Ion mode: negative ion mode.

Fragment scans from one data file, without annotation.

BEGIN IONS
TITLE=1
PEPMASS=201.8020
164.8360 100
166.8330 31
201.8019 60
END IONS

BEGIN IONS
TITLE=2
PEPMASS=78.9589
78.9186 32
78.9588 100
END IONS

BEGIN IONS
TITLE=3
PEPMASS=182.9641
61.9880 13
70.0544 44
70.0708 76
76.9064 12
78.0299 12
78.0530 12
83.0251 82
83.0685 12
94.9172 100
95.8772 12
112.9611 51
138.9072 22
148.8741 13
END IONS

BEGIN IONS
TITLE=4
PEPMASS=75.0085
61.5907 2
70.3136 11
70.9779 7
75.0085 100
END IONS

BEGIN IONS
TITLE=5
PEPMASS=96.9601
78.9590 85
96.9602 100
END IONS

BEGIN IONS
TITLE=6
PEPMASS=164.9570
78.9588 42
96.9695 100
136.9320 9
END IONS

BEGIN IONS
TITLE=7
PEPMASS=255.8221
219.8455 100
END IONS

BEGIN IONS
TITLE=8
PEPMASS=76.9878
57.7868 32
70.9027 100
END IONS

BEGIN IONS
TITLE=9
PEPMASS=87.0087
56.9865 3
58.0070 3
62.9704 3
65.9869 3
69.9398 3
69.9798 7
69.9960 5
70.9308 18
81.9279 3
87.0087 100
END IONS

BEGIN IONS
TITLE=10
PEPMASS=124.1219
69.9929 2
78.8790 1
96.9601 27
103.0115 1
124.1218 100
END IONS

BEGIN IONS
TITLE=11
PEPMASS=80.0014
51.0134 94
52.2111 94
65.6404 100
74.7738 95
END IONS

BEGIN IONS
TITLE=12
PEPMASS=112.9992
51.2042 6
51.4638 4
55.7231 5
68.9958 4
69.5378 36
70.3308 19
103.9819 4
112.9992 100
END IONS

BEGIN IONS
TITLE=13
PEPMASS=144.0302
54.2554 92
61.1747 86
63.8311 92
69.5620 88
71.8122 100
75.5642 88
79.3213 94
82.0294 89
89.7992 82
106.5828 90
END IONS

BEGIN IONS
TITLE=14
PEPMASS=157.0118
89.0243 100
100.9258 3
END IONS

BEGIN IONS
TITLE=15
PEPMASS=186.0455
50.0735 5
69.9955 12
78.9588 8
83.9777 5
99.9259 54
114.0245 46
115.0208 100
141.9362 38
173.9624 5
186.0457 59
END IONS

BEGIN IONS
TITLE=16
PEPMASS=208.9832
78.9589 36
89.0244 48
96.9602 36
96.9694 100
END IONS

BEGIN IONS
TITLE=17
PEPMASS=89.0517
69.5645 100
71.0134 17
END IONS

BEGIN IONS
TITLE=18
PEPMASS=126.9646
51.9552 4
70.0443 16
70.0660 18
82.0874 3
126.9648 100
END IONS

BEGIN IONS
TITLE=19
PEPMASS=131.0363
55.6188 15
57.2909 17
68.7536 15
70.6170 88
76.3302 15
89.0146 30
94.8191 17
118.9666 33
131.0363 100
END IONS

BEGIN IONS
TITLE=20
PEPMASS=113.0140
52.0068 4
53.9202 5
59.0404 6
69.9678 20
82.1175 4
90.9282 4
97.9313 4
109.0341 5
113.0141 100
END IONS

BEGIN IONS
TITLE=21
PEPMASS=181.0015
69.9952 6
92.9201 18
113.0140 100
END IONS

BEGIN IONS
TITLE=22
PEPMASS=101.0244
69.8065 100
70.1859 56
101.0239 68
END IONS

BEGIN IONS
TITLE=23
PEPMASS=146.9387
56.9427 12
58.9585 100
61.9880 89
87.9252 28
102.9488 99
END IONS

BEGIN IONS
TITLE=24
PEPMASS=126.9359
60.1301 14
64.0265 15
70.1316 14
70.2163 64
75.3807 13
82.9460 100
94.3700 13
END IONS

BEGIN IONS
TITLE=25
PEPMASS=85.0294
51.9491 13
53.0698 12
65.0394 12
69.9753 67
70.0005 14
85.0293 100
END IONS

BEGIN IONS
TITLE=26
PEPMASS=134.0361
66.7039 18
69.7714 100
108.5598 14
129.2535 15
END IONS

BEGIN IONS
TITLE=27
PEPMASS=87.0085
53.6473 16
60.3061 17
70.2320 100
74.8301 15
END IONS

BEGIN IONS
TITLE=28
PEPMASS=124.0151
69.0091 25
69.9839 54
70.0687 100
94.9473 19
END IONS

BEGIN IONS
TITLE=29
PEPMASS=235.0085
69.9808 3
87.9251 4
96.0202 4
101.9410 5
102.9487 9
103.9199 5
114.9515 4
123.9518 8
124.0149 25
132.9417 3
145.9309 4
167.0211 100
179.9783 5
207.9734 14
END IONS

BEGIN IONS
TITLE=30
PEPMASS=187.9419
61.9880 44
65.9782 5
69.8843 32
78.9187 87
84.9386 9
98.9544 6
99.9258 17
100.9335 9
100.9532 22
108.0919 6
113.9417 6
132.9174 11
141.8681 100
142.8909 33
142.9443 21
143.8992 12
159.8782 21
159.8927 9
160.8927 9
END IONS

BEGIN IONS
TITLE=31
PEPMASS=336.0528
69.0091 4
69.0309 12
69.0466 12
69.0983 3
124.0155 22
167.0212 100
169.0258 4
END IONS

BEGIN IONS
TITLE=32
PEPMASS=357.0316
124.0153 13
167.0212 100
END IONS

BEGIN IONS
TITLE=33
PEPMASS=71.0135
53.0859 2
59.3948 3
65.3434 2
69.3544 22
71.0136 100
END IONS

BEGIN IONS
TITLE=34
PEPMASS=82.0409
62.1084 95
67.5800 97
70.1064 100
END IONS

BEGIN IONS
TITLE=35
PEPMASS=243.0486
73.0292 29
117.0194 100
127.8704 19
213.0612 4
END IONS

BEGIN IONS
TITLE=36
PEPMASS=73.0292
55.0184 1
60.9846 1
70.7059 2
70.7278 2
70.9599 1
73.0292 100
END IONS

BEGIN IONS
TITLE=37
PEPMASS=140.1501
60.3660 3
65.8366 3
70.6209 7
75.3733 4
75.5337 3
75.8053 4
81.4184 3
95.7846 3
97.0040 48
126.7824 4
140.1500 100
END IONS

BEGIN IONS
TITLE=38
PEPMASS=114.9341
69.9893 21
97.9311 30
99.9257 19
114.9340 100
END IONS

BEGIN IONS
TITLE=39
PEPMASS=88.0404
54.9190 4
60.9926 37
88.0403 100
END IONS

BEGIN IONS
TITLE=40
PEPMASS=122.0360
61.9881 100
67.0299 10
69.9766 11
69.9880 5
79.0302 3
81.0459 4
107.0234 71
122.0360 33
END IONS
